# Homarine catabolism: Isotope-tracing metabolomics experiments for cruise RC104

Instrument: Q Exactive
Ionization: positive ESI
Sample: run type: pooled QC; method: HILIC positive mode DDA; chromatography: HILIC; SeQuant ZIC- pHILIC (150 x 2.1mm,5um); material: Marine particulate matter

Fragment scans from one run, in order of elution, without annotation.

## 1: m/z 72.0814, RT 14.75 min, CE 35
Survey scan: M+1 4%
mz:
72.081,57.058,56.050,55.055
Height:
100.0,4.5,0.7,13.3

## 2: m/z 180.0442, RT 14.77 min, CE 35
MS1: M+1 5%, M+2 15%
mz:
157.029,152.023,134.013,123.040,118.035,116.002,100.025,97.992,82.014,56.966
Height:
8.8,16.4,73.5,7.1,66.7,44.2,100.0,17.3,8.4,45.4

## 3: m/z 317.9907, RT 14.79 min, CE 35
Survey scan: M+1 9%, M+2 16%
mz:
313.107,295.096,290.091,288.075,272.080,272.044,270.066,254.034,248.044,197.992
Height:
100.0,82.2,63.9,20.3,18.0,13.8,15.0,15.8,42.9,16.6

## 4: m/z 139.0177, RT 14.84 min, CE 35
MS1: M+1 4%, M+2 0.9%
mz:
134.013,116.002,97.992,63.887,60.901,59.893,56.966,54.084
Height:
7.3,15.7,18.7,7.3,7.8,8.1,100.0,6.5

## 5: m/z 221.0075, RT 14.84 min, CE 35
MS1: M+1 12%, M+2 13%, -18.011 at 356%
mz:
221.008,216.002,202.997,197.992,192.949,179.981,174.939,136.045,118.035,100.025
Height:
12.2,31.8,9.0,100.0,19.2,42.5,9.7,27.2,40.6,35.2

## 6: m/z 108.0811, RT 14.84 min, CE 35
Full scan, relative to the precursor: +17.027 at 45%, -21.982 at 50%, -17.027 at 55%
mz:
108.081,79.027,78.891,72.038
Height:
100.0,2.0,1.8,1.8

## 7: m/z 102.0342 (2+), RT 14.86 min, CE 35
mz:
90.526,88.024,79.018,76.516,74.097,74.061,67.511,60.958,58.066,56.966
Height:
11.2,64.6,72.1,13.1,37.4,21.3,20.6,100.0,13.2,73.0

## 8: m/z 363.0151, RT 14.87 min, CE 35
mz:
335.940,323.243,317.929,237.972,232.966,203.068,168.105,133.028,132.956,54.898
Height:
21.7,17.3,16.5,22.2,23.0,19.2,20.1,100.0,17.5,19.6

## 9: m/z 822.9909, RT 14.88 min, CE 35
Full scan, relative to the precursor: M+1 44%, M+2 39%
mz:
674.344,478.010,402.941,363.016,248.021,230.995,206.084,188.925,133.028,111.093
Height:
11.4,13.3,10.5,56.9,100.0,26.5,9.8,9.1,84.7,8.2

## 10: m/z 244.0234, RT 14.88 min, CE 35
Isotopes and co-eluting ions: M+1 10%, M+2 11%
mz:
238.972,233.967,221.008,215.956,202.997,197.992,179.981,118.035,100.025,82.014
Height:
2.7,2.1,16.3,2.8,14.4,100.0,43.1,18.1,39.6,12.3

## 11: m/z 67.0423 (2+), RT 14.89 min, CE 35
mz:
103.600,77.829,54.339,53.948
Height:
100.0,94.8,81.3,84.3

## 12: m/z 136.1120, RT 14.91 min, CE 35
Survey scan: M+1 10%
mz:
136.112,121.089
Height:
100.0,1.7

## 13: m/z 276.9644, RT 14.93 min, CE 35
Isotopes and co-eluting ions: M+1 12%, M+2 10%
mz:
235.188,234.193,230.933,215.067,197.992,197.008,179.981,178.997,173.992,57.071
Height:
100.0,14.0,12.2,32.0,44.2,14.7,24.6,15.3,10.4,14.6

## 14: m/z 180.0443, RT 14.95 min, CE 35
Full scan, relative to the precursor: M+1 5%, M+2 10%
mz:
157.029,153.009,152.023,134.999,134.013,118.035,116.002,100.025,97.992,56.966
Height:
13.8,9.7,24.7,9.4,100.0,43.2,50.7,58.9,18.9,45.5

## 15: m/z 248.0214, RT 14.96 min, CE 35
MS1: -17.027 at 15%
mz:
202.023,201.985,190.069,141.000,133.028,120.033,102.022,79.063
Height:
49.1,100.0,37.5,46.4,47.6,65.4,80.3,39.5

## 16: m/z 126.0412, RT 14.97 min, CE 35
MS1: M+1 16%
mz:
121.036,121.015,120.033,120.014,119.036,103.026,102.022,101.025,97.910,85.051
Height:
85.1,95.8,77.7,18.6,71.1,88.3,100.0,87.0,15.4,28.9

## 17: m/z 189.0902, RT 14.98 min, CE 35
mz:
147.931,146.051,137.078,106.905,79.076
Height:
98.1,78.0,76.3,100.0,72.8

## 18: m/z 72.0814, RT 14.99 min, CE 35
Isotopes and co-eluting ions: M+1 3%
mz:
72.081,57.058,55.055
Height:
100.0,3.6,11.9

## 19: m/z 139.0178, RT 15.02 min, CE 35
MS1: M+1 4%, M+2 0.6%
mz:
134.857,116.002,97.992,57.944,57.088,56.966
Height:
5.5,9.4,12.5,6.7,6.2,100.0

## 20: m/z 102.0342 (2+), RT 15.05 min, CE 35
mz:
90.526,88.024,79.018,76.516,74.097,74.061,67.511,60.958,58.066,56.966
Height:
10.3,35.9,56.9,18.0,22.3,21.3,17.6,100.0,10.7,49.0

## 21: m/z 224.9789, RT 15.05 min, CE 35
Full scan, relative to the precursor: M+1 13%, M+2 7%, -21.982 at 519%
mz:
219.974,215.137,201.963,196.958,178.947,176.025,158.015,153.009,134.999,96.081
Height:
58.3,15.9,100.0,42.5,38.8,56.2,46.7,35.5,36.8,15.5

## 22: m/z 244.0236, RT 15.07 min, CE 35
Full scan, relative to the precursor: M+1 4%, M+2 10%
mz:
238.972,233.967,221.008,215.957,202.997,197.992,179.981,118.035,100.025,82.014
Height:
10.0,11.1,19.9,10.7,17.4,100.0,46.6,29.1,37.3,6.0

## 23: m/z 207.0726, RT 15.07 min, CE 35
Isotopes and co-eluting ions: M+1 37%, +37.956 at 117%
mz:
202.023,201.985,184.045,166.046,161.041,143.030,120.033,118.035,102.022,100.025
Height:
34.0,34.9,11.8,18.5,27.3,100.0,19.3,22.7,24.3,26.5

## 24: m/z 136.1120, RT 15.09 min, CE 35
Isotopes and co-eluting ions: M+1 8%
mz:
136.112,121.089
Height:
100.0,1.6

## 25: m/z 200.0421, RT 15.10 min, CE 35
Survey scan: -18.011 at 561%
mz:
194.987,194.925,177.026,176.914,159.016,154.010,150.976,136.000,76.929,74.097
Height:
34.4,100.0,90.7,21.2,40.2,71.9,31.0,49.1,19.8,23.0

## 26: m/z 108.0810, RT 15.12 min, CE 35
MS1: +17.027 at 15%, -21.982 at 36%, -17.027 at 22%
mz:
108.081,101.278,97.681,92.765,86.584,81.340,75.613,66.650,59.512,54.742
Height:
100.0,1.9,1.6,1.6,1.7,1.6,1.5,1.8,1.5,1.6

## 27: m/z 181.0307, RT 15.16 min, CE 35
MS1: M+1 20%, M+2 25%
mz:
181.031,176.025,158.015,155.014,153.009,134.999,116.989
Height:
3.9,50.3,31.4,1.2,100.0,82.7,3.9

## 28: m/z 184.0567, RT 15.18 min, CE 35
mz:
179.024,161.041,156.008,155.007,137.998,136.996,135.062,119.988,117.051,86.097
Height:
31.2,43.6,67.8,24.3,100.0,25.7,24.9,31.7,29.4,29.8

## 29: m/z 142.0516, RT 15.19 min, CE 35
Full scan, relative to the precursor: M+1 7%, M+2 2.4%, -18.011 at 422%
mz:
137.002,136.996,130.171,119.036,118.035,101.026,96.053
Height:
27.6,100.0,12.5,16.5,15.3,19.4,28.6

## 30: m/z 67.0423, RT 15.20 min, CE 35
mz:
64.991,63.289,59.188
Height:
100.0,92.8,91.3

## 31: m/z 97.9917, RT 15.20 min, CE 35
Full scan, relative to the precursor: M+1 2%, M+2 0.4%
mz:
56.966
Height:
100.0

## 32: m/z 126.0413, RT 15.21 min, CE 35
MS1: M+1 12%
mz:
121.036,121.015,120.033,120.014,119.036,103.026,103.019,102.022,101.025,85.051
Height:
56.1,89.5,94.0,18.8,50.5,75.1,15.5,100.0,87.8,17.3

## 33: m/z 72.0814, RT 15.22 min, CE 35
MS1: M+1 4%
mz:
72.081,57.058,55.055
Height:
100.0,4.7,13.0

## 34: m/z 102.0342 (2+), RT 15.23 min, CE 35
mz:
97.008,88.024,79.018,76.516,74.097,74.061,67.510,60.958,58.066,56.966
Height:
9.3,32.1,48.8,7.9,29.1,25.6,12.6,100.0,11.4,53.1

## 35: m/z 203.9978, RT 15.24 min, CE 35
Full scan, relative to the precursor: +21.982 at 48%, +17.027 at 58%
mz:
203.998,198.993,197.992,180.982,179.981,119.036,118.035,101.025,100.025,83.015
Height:
8.8,100.0,16.0,53.7,9.1,39.4,13.6,60.6,21.0,9.4

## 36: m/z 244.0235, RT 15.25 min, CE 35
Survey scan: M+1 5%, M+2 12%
mz:
238.972,233.967,221.008,215.956,202.997,197.992,179.981,118.035,100.025,82.014
Height:
10.4,10.6,23.6,9.4,20.7,100.0,42.4,30.0,35.6,5.1

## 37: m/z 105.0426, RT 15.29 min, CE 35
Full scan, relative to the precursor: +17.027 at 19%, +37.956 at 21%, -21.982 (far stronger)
mz:
79.078,75.021,72.934,59.024
Height:
91.1,82.8,100.0,84.7

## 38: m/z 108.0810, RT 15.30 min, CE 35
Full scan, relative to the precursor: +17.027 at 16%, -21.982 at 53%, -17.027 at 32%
mz:
108.081,102.047,87.467,79.256,75.543,72.395,67.536,65.829,61.543,51.807
Height:
100.0,1.4,1.5,1.6,1.4,2.1,1.6,1.6,1.4,1.5

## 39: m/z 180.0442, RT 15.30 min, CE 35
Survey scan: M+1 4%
mz:
157.028,153.010,152.023,139.018,134.999,134.012,116.002,100.025,97.992,56.966
Height:
12.1,9.9,21.2,7.4,10.2,92.3,78.9,6.7,50.8,100.0

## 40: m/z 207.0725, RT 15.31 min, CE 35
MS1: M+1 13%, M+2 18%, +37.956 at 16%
mz:
202.023,184.012,166.046,161.041,143.030,138.025,120.015,118.035,102.022,100.025
Height:
20.5,10.6,16.8,30.9,100.0,8.6,15.3,20.3,9.5,37.9

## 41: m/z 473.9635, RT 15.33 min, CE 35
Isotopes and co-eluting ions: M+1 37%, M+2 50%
mz:
380.382,295.962,290.956,272.946,110.093,78.103,71.039,59.064,54.079
Height:
66.6,61.7,77.2,100.0,53.2,58.9,59.7,53.3,48.2

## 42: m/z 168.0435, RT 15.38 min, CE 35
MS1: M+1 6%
mz:
168.044,163.038,163.020,145.028,140.022,125.038,122.012,120.033,102.022,84.012
Height:
16.5,36.0,8.2,100.0,18.1,8.6,31.6,62.7,75.7,8.0

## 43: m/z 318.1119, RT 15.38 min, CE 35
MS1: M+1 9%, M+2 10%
mz:
318.112,313.107,295.096,290.091,289.924,288.075,272.080,270.064,254.033,248.044
Height:
20.1,100.0,66.2,72.5,14.9,16.0,15.9,17.7,24.2,46.0

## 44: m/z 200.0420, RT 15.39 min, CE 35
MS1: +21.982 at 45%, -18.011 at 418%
mz:
194.986,194.925,177.026,159.016,154.010,152.974,150.977,136.000,132.966,75.100
Height:
16.9,46.0,100.0,52.7,64.5,16.9,29.0,63.8,19.2,16.3

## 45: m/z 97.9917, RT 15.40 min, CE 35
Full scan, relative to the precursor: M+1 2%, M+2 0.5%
mz:
74.976,56.966
Height:
1.1,100.0

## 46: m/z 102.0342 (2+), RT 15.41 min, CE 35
mz:
97.008,90.526,88.024,79.018,76.516,74.097,74.061,67.511,60.958,56.966
Height:
10.5,10.3,40.6,61.5,9.6,32.5,14.3,17.9,100.0,47.2

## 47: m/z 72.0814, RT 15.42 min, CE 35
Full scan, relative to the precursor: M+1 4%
mz:
72.081,57.058,55.055
Height:
100.0,4.3,12.1

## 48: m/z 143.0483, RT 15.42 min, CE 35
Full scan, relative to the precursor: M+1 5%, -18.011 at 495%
mz:
137.998,120.033,120.024,119.988,118.035,106.873,102.022,100.112,60.958,60.951
Height:
100.0,45.0,47.6,39.4,29.1,18.1,38.9,51.2,64.2,20.2

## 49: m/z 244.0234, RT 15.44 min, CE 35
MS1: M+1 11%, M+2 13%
mz:
244.024,238.972,233.967,221.008,215.956,202.997,197.992,179.981,118.035,100.025
Height:
5.4,6.2,7.2,24.2,7.0,20.0,100.0,42.1,28.0,36.4

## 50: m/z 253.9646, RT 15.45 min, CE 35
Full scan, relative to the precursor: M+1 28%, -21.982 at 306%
mz:
253.965,248.947,230.949,226.930,212.938,177.026,154.010,127.006
Height:
17.8,22.9,100.0,6.4,68.9,8.1,5.2,5.0

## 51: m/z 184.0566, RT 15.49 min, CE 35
mz:
179.024,161.041,161.014,156.008,155.007,137.998,135.062,119.988,118.035,117.051
Height:
34.0,45.5,33.7,78.8,24.7,100.0,23.7,28.2,25.9,26.7

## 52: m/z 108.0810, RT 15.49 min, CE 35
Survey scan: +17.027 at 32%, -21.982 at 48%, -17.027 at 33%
mz:
108.081,95.840,72.359,71.138,69.398,69.332,66.613,66.573,62.160,50.618
Height:
100.0,1.6,1.4,1.3,1.4,1.4,1.6,1.7,1.3,1.3

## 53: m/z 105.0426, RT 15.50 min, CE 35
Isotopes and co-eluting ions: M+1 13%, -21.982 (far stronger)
mz:
63.938
Height:
100.0

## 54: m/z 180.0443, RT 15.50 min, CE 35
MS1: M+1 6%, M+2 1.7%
mz:
174.992,157.029,153.010,152.023,139.018,134.999,134.013,116.002,97.992,56.966
Height:
6.3,11.4,8.7,19.8,7.1,11.5,88.3,76.0,52.9,100.0

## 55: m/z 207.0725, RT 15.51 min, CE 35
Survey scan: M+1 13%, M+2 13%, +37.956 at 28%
mz:
202.023,184.012,166.046,161.041,143.030,141.052,120.014,118.035,104.056,100.025
Height:
21.0,7.1,23.6,25.5,100.0,8.1,16.6,18.4,9.1,47.1

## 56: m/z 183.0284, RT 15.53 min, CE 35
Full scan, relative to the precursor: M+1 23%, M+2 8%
mz:
183.028,178.023,160.012,155.007,154.010,136.996,136.000,135.992,118.986,110.072
Height:
6.2,52.9,36.1,100.0,4.8,79.0,4.3,3.6,3.6,5.5

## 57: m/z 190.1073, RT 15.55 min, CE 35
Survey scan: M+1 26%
mz:
190.107,149.023,116.071,98.060,55.960
Height:
41.0,12.2,100.0,38.6,5.2

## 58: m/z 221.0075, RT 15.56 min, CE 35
mz:
216.002,197.992,194.940,179.981,174.992,162.099,156.981,136.046,118.035,100.025
Height:
29.6,100.0,53.1,50.5,57.3,27.9,44.1,24.4,47.5,41.0

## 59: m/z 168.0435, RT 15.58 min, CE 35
mz:
168.044,163.038,163.020,145.028,143.048,140.022,125.038,122.012,120.033,102.022
Height:
17.4,32.7,10.8,100.0,8.4,16.3,9.3,31.3,58.7,78.5

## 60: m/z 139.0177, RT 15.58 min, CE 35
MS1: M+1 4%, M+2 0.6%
mz:
116.002,106.881,97.992,88.079,56.966
Height:
8.2,5.9,17.2,6.2,100.0

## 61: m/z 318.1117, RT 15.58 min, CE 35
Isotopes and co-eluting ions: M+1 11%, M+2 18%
mz:
318.112,313.106,295.096,290.090,288.075,272.044,270.064,254.033,248.044,215.021
Height:
18.8,100.0,67.4,80.4,16.6,17.6,19.0,26.4,50.6,24.9

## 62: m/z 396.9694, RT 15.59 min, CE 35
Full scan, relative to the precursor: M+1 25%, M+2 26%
mz:
355.304,234.016,226.937,218.041,216.005,211.000,192.990,57.950,52.028
Height:
34.7,53.6,48.5,41.0,72.2,74.4,100.0,36.4,30.3

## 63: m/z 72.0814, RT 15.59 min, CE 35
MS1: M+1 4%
mz:
72.081,57.058,55.055
Height:
100.0,3.6,11.2

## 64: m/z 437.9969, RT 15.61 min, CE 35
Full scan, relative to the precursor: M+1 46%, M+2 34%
mz:
386.969,380.229,293.063,274.960,239.148,185.159,50.918
Height:
48.6,47.0,40.6,100.0,49.3,37.0,36.6

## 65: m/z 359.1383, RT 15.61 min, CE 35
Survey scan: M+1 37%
mz:
348.946,330.936,313.107,312.941,312.903,295.096,290.921,290.090,289.924,288.924
Height:
64.4,100.0,70.7,38.5,55.2,36.7,23.4,41.9,92.7,38.4

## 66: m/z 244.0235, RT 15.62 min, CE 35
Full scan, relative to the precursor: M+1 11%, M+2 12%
mz:
244.023,238.973,233.967,221.008,215.956,202.997,197.992,179.981,118.035,100.025
Height:
5.4,9.0,8.6,26.2,8.1,20.5,100.0,45.9,27.9,36.3

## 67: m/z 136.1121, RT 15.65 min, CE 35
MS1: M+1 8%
mz:
136.112,121.089
Height:
100.0,2.0

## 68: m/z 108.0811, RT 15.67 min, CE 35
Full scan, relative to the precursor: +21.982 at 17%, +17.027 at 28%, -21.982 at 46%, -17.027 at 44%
mz:
108.081,102.973,78.111,50.936
Height:
100.0,1.5,1.5,1.2

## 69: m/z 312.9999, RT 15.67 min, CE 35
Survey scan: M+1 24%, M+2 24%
mz:
289.941,220.216,199.041,181.031,176.026,158.015,153.009,149.023,134.999,91.055
Height:
17.8,32.0,68.5,48.3,99.9,64.4,37.5,28.4,36.5,100.0

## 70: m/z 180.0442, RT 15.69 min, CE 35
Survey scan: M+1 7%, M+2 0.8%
mz:
174.992,157.029,153.010,152.023,139.018,134.999,134.013,116.002,97.992,56.966
Height:
5.1,10.0,8.4,18.5,8.4,7.6,91.6,70.5,49.5,100.0

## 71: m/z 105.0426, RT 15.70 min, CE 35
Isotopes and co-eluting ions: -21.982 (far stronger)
mz:
89.918,79.095,54.897
Height:
94.1,98.4,100.0

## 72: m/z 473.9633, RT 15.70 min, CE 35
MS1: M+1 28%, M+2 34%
mz:
454.699,313.973,307.362,295.962,272.946,217.163,200.098,164.138,105.926,94.909
Height:
21.0,28.1,25.7,24.7,39.8,100.0,22.1,23.3,23.0,21.1

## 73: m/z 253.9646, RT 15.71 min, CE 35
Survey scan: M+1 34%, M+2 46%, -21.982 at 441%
mz:
253.964,248.946,232.170,230.949,226.927,212.938,96.070,79.109,66.913
Height:
24.1,30.4,4.2,100.0,5.5,98.6,4.7,5.1,4.3

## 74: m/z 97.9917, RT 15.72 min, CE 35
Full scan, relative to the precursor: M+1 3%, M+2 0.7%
mz:
74.976,56.966
Height:
1.3,100.0

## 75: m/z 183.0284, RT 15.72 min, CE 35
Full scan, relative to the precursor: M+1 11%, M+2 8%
mz:
183.028,178.023,166.134,160.012,155.007,154.010,136.996,136.000,135.992,110.072
Height:
6.6,54.9,4.2,33.3,100.0,3.5,76.5,4.7,3.6,6.4

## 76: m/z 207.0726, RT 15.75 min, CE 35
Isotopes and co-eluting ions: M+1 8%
mz:
202.023,198.971,184.012,166.046,161.041,143.030,120.015,118.035,104.056,100.025
Height:
11.2,8.4,9.0,20.8,26.2,100.0,12.1,25.1,9.2,27.9

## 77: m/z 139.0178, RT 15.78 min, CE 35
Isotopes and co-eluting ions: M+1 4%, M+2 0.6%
mz:
134.012,116.002,97.992,64.933,56.966
Height:
8.5,7.2,12.9,5.2,100.0

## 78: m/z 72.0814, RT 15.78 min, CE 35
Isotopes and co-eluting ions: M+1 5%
mz:
72.081,57.058,55.055
Height:
100.0,3.6,11.6

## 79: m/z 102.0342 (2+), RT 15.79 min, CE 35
mz:
97.008,90.526,88.024,79.018,76.516,74.097,67.511,60.958,58.066,56.966
Height:
12.2,13.7,58.0,70.9,11.8,39.6,24.2,100.0,13.6,60.3

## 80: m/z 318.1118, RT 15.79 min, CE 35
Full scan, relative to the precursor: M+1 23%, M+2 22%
mz:
318.112,313.106,295.096,290.090,288.075,272.080,272.044,270.065,254.033,248.044
Height:
24.7,100.0,71.9,76.0,17.0,15.9,16.4,19.7,22.8,42.4

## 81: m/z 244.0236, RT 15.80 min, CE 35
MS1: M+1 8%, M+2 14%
mz:
244.023,238.973,233.967,221.008,215.956,202.997,197.992,179.981,118.035,100.025
Height:
4.8,6.3,7.8,24.4,7.3,24.4,100.0,37.9,30.3,35.6

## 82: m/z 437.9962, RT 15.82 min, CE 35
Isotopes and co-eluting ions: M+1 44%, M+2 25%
mz:
368.447,333.194,302.355,274.960,257.031,255.136,234.015,226.927,216.006,203.220
Height:
37.6,36.3,33.1,100.0,34.8,37.1,38.6,39.1,37.8,33.9

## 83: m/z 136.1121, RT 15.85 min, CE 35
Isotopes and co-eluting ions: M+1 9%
mz:
136.112,121.089
Height:
100.0,1.5

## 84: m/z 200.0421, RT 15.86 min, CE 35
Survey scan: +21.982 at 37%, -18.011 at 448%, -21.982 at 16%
mz:
194.986,194.925,177.026,177.018,159.016,154.010,152.974,150.976,136.000,134.012
Height:
12.4,27.5,100.0,13.2,56.0,64.2,12.5,13.5,44.5,13.7

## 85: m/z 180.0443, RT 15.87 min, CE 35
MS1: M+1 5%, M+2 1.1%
mz:
176.026,157.028,153.010,152.023,139.018,134.999,134.013,116.002,97.992,56.966
Height:
6.2,12.2,8.9,20.7,9.3,8.6,100.0,94.6,53.7,99.7

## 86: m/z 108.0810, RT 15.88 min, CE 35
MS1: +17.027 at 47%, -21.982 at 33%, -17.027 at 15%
mz:
108.081,82.977
Height:
100.0,1.5

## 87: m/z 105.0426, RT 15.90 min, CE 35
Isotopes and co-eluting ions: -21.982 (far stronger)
mz:
98.096,84.067,73.048,73.024,73.014,72.964,72.959,69.964,62.019
Height:
88.9,93.1,92.2,88.8,89.2,98.5,100.0,94.9,94.8

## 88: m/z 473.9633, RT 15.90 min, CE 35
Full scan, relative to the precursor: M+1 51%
mz:
336.925,332.238,278.821,270.104,103.118
Height:
100.0,96.2,92.8,92.1,99.9

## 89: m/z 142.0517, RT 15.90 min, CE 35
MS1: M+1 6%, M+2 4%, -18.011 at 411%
mz:
142.052,137.002,136.997,119.036,102.997,101.026,96.053,86.918
Height:
20.6,32.5,100.0,52.1,20.5,41.1,28.4,19.4

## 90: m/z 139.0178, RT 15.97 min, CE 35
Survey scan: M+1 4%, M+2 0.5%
mz:
134.013,116.002,97.992,56.966
Height:
9.1,9.6,13.2,100.0

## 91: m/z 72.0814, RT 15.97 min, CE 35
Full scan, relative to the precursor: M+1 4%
mz:
72.081,57.058,55.055
Height:
100.0,4.8,13.2

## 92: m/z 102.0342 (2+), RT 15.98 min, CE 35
mz:
99.531,90.526,88.024,79.018,76.516,74.097,74.061,67.511,60.958,56.966
Height:
15.0,14.6,39.3,68.6,15.2,41.9,13.8,19.3,100.0,61.6

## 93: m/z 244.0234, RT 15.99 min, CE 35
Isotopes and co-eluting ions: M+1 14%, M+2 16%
mz:
238.972,238.935,233.967,221.008,215.956,202.997,197.992,179.981,118.035,100.025
Height:
9.6,5.9,11.1,25.7,10.2,20.4,100.0,39.3,29.0,34.9

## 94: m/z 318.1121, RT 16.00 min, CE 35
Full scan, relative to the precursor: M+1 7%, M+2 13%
mz:
318.112,313.107,295.096,290.090,288.075,272.081,272.044,270.064,254.033,248.044
Height:
20.5,100.0,69.6,72.0,16.1,16.7,14.7,20.6,21.7,44.3

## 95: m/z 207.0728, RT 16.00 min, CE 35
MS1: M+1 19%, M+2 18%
mz:
202.023,184.013,166.046,161.041,143.030,123.996,118.035,104.056,100.025,61.015
Height:
11.2,12.3,11.3,15.4,100.0,6.6,21.4,9.9,33.9,6.3

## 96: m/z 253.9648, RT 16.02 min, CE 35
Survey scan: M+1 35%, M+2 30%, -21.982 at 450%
mz:
253.965,248.947,230.949,220.890,212.938,176.863,100.064,88.908,80.058,79.103
Height:
21.5,29.0,97.3,3.6,100.0,4.2,3.6,3.8,4.0,3.7

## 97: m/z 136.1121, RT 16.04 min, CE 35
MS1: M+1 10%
mz:
136.112,121.089
Height:
100.0,2.1

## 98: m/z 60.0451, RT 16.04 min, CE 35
mz:
60.064,60.058,60.045
Height:
100.0,34.1,95.7

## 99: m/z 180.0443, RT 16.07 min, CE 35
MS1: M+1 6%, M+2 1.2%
mz:
176.025,174.991,157.029,153.009,152.023,134.999,134.013,116.002,97.992,56.966
Height:
11.4,9.4,10.8,11.6,21.2,11.2,100.0,89.7,49.4,87.7

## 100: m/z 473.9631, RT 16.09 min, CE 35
mz:
288.705,212.026,190.226,113.947,112.120,64.097,50.011
Height:
97.6,85.3,83.7,86.5,90.8,80.9,100.0

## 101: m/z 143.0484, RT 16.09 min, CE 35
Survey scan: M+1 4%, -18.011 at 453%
mz:
137.998,120.033,120.024,119.988,118.035,111.044,102.022,100.113,76.985,60.958
Height:
100.0,63.1,88.5,29.5,39.5,23.7,58.0,57.8,22.9,67.4

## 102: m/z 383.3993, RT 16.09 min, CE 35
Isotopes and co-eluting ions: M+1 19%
mz:
379.283,316.875,308.934,291.346,290.924,267.959,266.957,248.946,220.836,193.133
Height:
23.8,20.4,23.6,20.6,20.7,32.5,100.0,32.3,49.6,28.2

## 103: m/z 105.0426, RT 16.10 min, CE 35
mz:
95.050,81.979,61.998
Height:
100.0,95.3,79.4

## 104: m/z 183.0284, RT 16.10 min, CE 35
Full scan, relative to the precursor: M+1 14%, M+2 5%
mz:
183.028,178.023,166.134,160.012,155.007,154.010,136.996,136.000,118.986,110.072
Height:
5.3,51.3,2.8,35.4,100.0,4.7,78.6,4.8,4.4,4.0

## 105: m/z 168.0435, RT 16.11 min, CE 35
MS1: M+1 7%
mz:
168.043,163.038,163.020,145.028,143.049,140.022,125.038,122.012,120.033,102.022
Height:
16.6,37.5,7.9,100.0,8.3,14.1,12.6,32.5,62.8,71.3

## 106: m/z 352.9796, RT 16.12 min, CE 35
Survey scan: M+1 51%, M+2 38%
mz:
326.886,310.068,239.020,234.016,226.939,216.005,211.000,192.989,122.936
Height:
21.2,19.6,41.5,58.6,17.7,88.3,100.0,96.6,17.0

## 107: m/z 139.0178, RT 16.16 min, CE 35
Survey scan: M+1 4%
mz:
134.013,116.002,97.992,56.966
Height:
8.8,7.9,11.9,100.0

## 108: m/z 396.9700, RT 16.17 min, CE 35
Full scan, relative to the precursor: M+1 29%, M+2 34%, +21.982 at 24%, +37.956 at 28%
mz:
326.889,239.021,234.016,223.028,216.005,211.859,211.000,192.989,73.068
Height:
42.7,57.4,42.5,37.8,89.5,43.8,84.6,100.0,35.8

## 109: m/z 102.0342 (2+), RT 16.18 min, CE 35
mz:
97.008,90.526,88.024,79.018,74.097,74.061,67.511,60.958,58.066,56.966
Height:
16.0,16.6,34.1,57.3,33.5,13.4,24.4,100.0,15.3,56.4

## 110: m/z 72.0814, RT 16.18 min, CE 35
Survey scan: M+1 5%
mz:
72.081,57.058,55.055
Height:
100.0,4.2,11.3

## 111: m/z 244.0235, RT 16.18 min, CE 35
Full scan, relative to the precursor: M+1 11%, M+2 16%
mz:
244.024,238.972,233.967,221.008,215.956,202.997,197.992,179.981,118.035,100.025
Height:
6.1,9.3,9.4,27.3,11.6,21.3,100.0,40.4,28.5,36.0

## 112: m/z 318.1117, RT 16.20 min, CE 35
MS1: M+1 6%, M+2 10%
mz:
318.112,313.106,295.096,290.090,288.075,272.080,270.064,254.033,248.044,230.033
Height:
19.4,100.0,65.6,65.5,15.1,15.5,19.7,22.0,43.8,14.8

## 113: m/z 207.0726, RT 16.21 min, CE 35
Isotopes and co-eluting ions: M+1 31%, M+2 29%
mz:
202.023,174.029,166.046,161.040,143.030,125.854,118.035,100.025,76.907,61.969
Height:
9.0,7.5,27.5,21.3,100.0,6.1,18.7,37.9,6.4,8.4

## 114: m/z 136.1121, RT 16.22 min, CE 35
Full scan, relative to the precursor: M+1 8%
mz:
136.112,121.089
Height:
100.0,1.8

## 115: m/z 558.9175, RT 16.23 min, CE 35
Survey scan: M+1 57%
mz:
466.971,446.305,395.705,368.390,272.060,195.767,106.131,102.938,60.918,52.031
Height:
80.4,76.3,100.0,89.8,81.9,92.6,82.7,76.7,75.3,79.2

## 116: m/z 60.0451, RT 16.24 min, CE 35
mz:
60.064,60.058,60.045
Height:
100.0,34.9,96.7

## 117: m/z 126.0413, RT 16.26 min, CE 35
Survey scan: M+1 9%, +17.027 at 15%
mz:
121.036,121.015,120.033,119.036,103.026,103.019,102.022,101.025,85.051,84.960
Height:
49.0,27.5,86.3,39.9,94.0,26.4,100.0,48.2,32.5,17.0

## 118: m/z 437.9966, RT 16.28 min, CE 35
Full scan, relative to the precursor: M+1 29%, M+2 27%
mz:
274.960,221.164,217.203,195.147,69.083
Height:
100.0,28.8,26.3,24.4,25.1
